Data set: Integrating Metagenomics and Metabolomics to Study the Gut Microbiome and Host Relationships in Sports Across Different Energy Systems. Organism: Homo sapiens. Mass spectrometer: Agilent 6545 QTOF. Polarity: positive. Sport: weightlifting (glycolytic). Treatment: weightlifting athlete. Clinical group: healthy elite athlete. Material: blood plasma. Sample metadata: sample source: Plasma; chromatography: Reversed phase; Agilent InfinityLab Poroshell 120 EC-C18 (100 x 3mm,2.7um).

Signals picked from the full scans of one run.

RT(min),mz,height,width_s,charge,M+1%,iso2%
17.49,561.488,5.5e3,47,-,-,-
17.49,839.635,3.9e3,176,-,-,-
17.49,674.509,3.5e3,5,-,-,-
17.49,865.489,2.4e3,5,-,-,-
17.49,880.662,2.2e3,11,-,-,-
17.49,446.121,1.5e3,8,-,-,-
17.49,740.675,1.5e3,13,-,-,-
17.50,332.350,1.5e3,16,-,-,-
17.52,268.264,8.0e3,5,-,-,-
17.52,170.154,7.7e3,4,-,-,-
17.52,114.091,7.4e3,5,-,-,-
17.52,776.234,6.6e3,7,-,-,-
17.52,109.101,6.5e3,13,-,-,-
17.52,149.035,6.3e3,8,-,-,-
17.52,135.117,6.3e3,6,-,-,-
17.52,184.170,6.0e3,5,-,-,-
17.52,121.101,5.9e3,7,-,-,-
17.52,777.234,5.6e3,5,-,-,-
17.52,778.231,5.4e3,5,-,-,-
17.52,111.117,5.4e3,5,-,-,-
17.52,1000.790,4.5e3,4,1,64,-
17.52,740.641,4.5e3,55,-,-,-
17.52,296.296,4.1e3,4,-,-,-
17.52,532.441,3.7e3,19,-,-,-
17.52,123.117,3.3e3,38,-,-,-
17.52,163.148,2.9e3,6,-,-,-
17.52,107.086,2.9e3,59,-,-,-
17.52,447.347,2.7e3,12,-,-,-
17.52,360.324,2.7e3,6,-,-,-
17.52,934.879,1.9e3,9,-,-,-
17.54,128.107,7.9e3,4,-,-,-
17.54,282.280,7.7e3,5,-,-,-
17.54,254.248,6.9e3,5,-,-,-
17.54,156.139,5.9e3,5,-,-,-
17.54,69.070,5.6e3,7,-,-,-
17.54,97.101,5.3e3,8,-,-,-
17.54,431.353,4.5e3,8,-,-,-
17.54,100.076,4.4e3,4,-,-,-
17.54,537.395,4.0e3,12,-,-,-
17.54,599.464,3.9e3,38,-,-,-
17.54,139.112,3.8e3,32,-,-,-
17.54,55.054,3.4e3,4,-,-,-
17.54,149.133,3.1e3,4,-,-,-
17.54,125.096,2.5e3,8,-,-,-
17.54,81.070,2.5e3,5,-,-,-
17.54,265.253,2.5e3,8,-,-,-
17.54,83.086,2.3e3,7,-,-,-
17.55,515.414,5.3e3,19,-,-,-
17.55,656.513,3.3e3,8,-,-,-
17.55,398.342,2.7e3,8,-,-,-
17.55,600.469,2.7e3,56,-,-,-
17.55,876.802,2.5e3,40,-,-,-
17.55,767.699,2.2e3,25,-,-,-
17.55,719.538,2.0e3,24,-,-,-
17.55,859.602,1.8e3,15,-,-,-
17.57,819.609,7.7e3,77,-,-,-
17.57,973.469,2.7e3,24,-,-,-
17.57,212.238,2.4e3,15,-,-,-
17.57,752.674,2.3e3,8,-,-,-
17.57,755.569,2.0e3,12,-,-,-
17.57,1014.766,1.9e3,6,-,-,-
17.57,304.334,1.8e3,24,-,-,-
17.58,674.522,3.7e3,13,-,-,-
17.58,533.457,2.8e3,18,-,-,-
17.58,816.631,2.5e3,34,-,-,-
17.58,866.499,2.1e3,52,-,-,-
17.58,754.602,1.9e3,7,-,-,-
17.58,854.699,1.5e3,6,-,-,-
17.58,742.651,1.5e3,11,-,-,-
17.60,822.634,6.6e3,177,-,-,-
17.60,920.456,3.4e3,45,1,77,-
17.60,753.523,1.9e3,7,-,-,-
17.60,692.567,1.6e3,6,-,-,-
17.62,347.178,4.5e3,4,-,-,-
17.62,228.269,3.4e3,144,-,-,-
17.62,682.636,2.3e3,11,-,-,-
17.62,860.617,1.8e3,9,-,-,-
17.62,571.431,1.7e3,7,-,-,-
17.63,778.572,5.3e3,5,-,-,-
17.65,823.601,2.8e3,10,-,-,-
17.65,765.554,2.4e3,9,-,-,-
17.65,763.652,1.7e3,6,-,-,-
17.67,799.604,4.0e3,171,-,-,-
17.67,864.488,3.8e3,26,1,72,-
17.67,674.507,3.0e3,22,-,-,-
17.67,821.586,2.8e3,13,-,-,-
17.67,824.613,2.5e3,69,1,62,-
17.67,820.683,1.8e3,19,-,-,-
17.67,873.550,1.8e3,9,-,-,-
17.67,898.462,1.7e3,13,-,-,-
17.68,972.466,4.0e3,26,-,-,-
17.68,850.561,2.7e3,28,-,-,-
17.68,835.663,2.0e3,25,-,-,-
17.68,794.514,2.0e3,12,-,-,-
17.68,840.624,2.0e3,5,-,-,-
17.68,794.059,2.0e3,16,-,-,-
17.70,815.696,3.4e3,50,-,-,-
17.70,748.611,2.8e3,28,-,-,-
17.70,849.552,2.7e3,20,-,-,-
17.70,728.585,2.7e3,10,-,-,-
